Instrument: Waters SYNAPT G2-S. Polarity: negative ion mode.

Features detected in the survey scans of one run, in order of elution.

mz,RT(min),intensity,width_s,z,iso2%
438.871,6.12,1.3e3,11,-,-
437.726,6.12,1.3e3,8,-,-
688.902,6.12,1.2e3,7,-,-
909.264,6.12,1.2e3,5,-,-
689.804,6.12,1.1e3,7,-,-
437.549,6.12,1.1e3,7,-,-
690.158,6.12,9.8e2,10,-,-
909.858,6.12,9.4e2,7,-,-
688.531,6.12,9.3e2,7,2,-
908.777,6.12,9.1e2,9,2,-
909.220,6.12,8.5e2,5,3,-
688.668,6.12,8.3e2,10,3,-
909.486,6.12,8.1e2,9,2,-
688.647,6.12,6.9e2,10,-,-
437.443,6.12,6.2e2,6,-,-
437.678,6.12,6.1e2,9,-,-
688.876,6.14,1.7e3,7,-,-
690.115,6.14,1.6e3,3,-,-
437.821,6.14,1.6e3,8,3,-
437.856,6.14,1.5e3,9,-,-
439.086,6.14,1.5e3,8,-,-
438.826,6.14,1.5e3,10,-,-
438.624,6.14,1.4e3,8,-,-
909.374,6.14,1.4e3,7,3,-
690.384,6.14,1.4e3,7,-,-
690.225,6.14,1.4e3,7,3,-
438.472,6.14,1.3e3,7,-,-
688.784,6.14,1.3e3,7,2,-
909.778,6.14,1.3e3,5,-,-
437.656,6.14,1.3e3,4,-,-
688.731,6.14,1.2e3,9,3,-
438.430,6.14,1.2e3,5,-,-
437.893,6.14,1.2e3,6,3,-
909.937,6.14,1.1e3,5,-,-
690.245,6.14,1.1e3,7,-,-
437.754,6.14,1.0e3,6,-,-
689.920,6.14,1.0e3,7,2,-
437.638,6.14,1.0e3,6,-,-
437.777,6.14,9.9e2,6,-,-
689.080,6.14,9.8e2,12,-,-
908.992,6.14,9.3e2,8,3,-
688.809,6.14,9.3e2,8,-,-
908.629,6.14,8.5e2,11,2,-
688.632,6.14,8.4e2,10,-,-
688.549,6.14,7.6e2,8,2,-
688.824,6.14,7.5e2,6,2,-
689.673,6.14,7.0e2,6,3,-
688.767,6.14,6.8e2,8,-,-
689.278,6.14,5.9e2,9,3,-
909.813,6.14,5.7e2,9,-,-
688.516,6.14,5.6e2,7,-,-
910.408,6.14,5.3e2,7,-,-
440.745,6.14,4.7e2,7,-,-
438.010,6.16,1.8e3,8,2,-
438.777,6.16,1.7e3,7,-,-
439.194,6.16,1.7e3,5,3,-
909.458,6.16,1.7e3,5,2,-
437.844,6.16,1.7e3,7,-,-
438.165,6.16,1.7e3,7,2,-
439.172,6.16,1.6e3,8,2,-
438.702,6.16,1.4e3,7,3,-
688.682,6.16,1.3e3,8,-,-
437.689,6.16,1.2e3,7,-,-
689.442,6.16,1.2e3,5,-,-
909.246,6.16,1.1e3,9,3,-
437.902,6.16,1.1e3,9,-,-
690.091,6.16,1.0e3,8,3,-
438.120,6.16,1.0e3,9,3,-
689.832,6.16,1.0e3,7,-,-
908.759,6.16,9.9e2,7,3,-
439.472,6.16,9.8e2,11,-,-
437.628,6.16,9.3e2,10,-,-
908.646,6.16,8.7e2,6,2,-
688.920,6.16,8.7e2,8,3,-
439.458,6.16,8.2e2,9,-,-
909.075,6.16,8.1e2,9,3,-
690.668,6.16,8.1e2,4,-,-
440.519,6.16,8.0e2,8,-,-
690.913,6.16,7.5e2,8,-,-
435.045,6.16,6.9e2,8,-,-
440.268,6.16,6.5e2,8,-,-
438.332,6.16,5.9e2,11,-,-
439.008,6.18,1.8e3,11,3,-
688.747,6.18,1.7e3,8,2,-
437.703,6.18,1.6e3,6,2,-
439.057,6.18,1.5e3,8,2,-
438.890,6.18,1.4e3,11,3,-
439.258,6.18,1.4e3,7,-,-
439.323,6.18,1.3e3,6,-,-
438.545,6.18,1.2e3,6,-,-
690.141,6.18,1.2e3,6,-,-
910.096,6.18,1.1e3,4,-,-
909.704,6.18,1.1e3,10,-,-
909.835,6.18,1.0e3,11,-,-
439.482,6.18,9.8e2,6,-,-
688.608,6.18,9.7e2,8,-,-
909.356,6.18,9.3e2,8,3,-
440.941,6.18,9.3e2,8,-,-
908.853,6.18,9.2e2,9,3,-
690.819,6.18,7.6e2,8,-,-
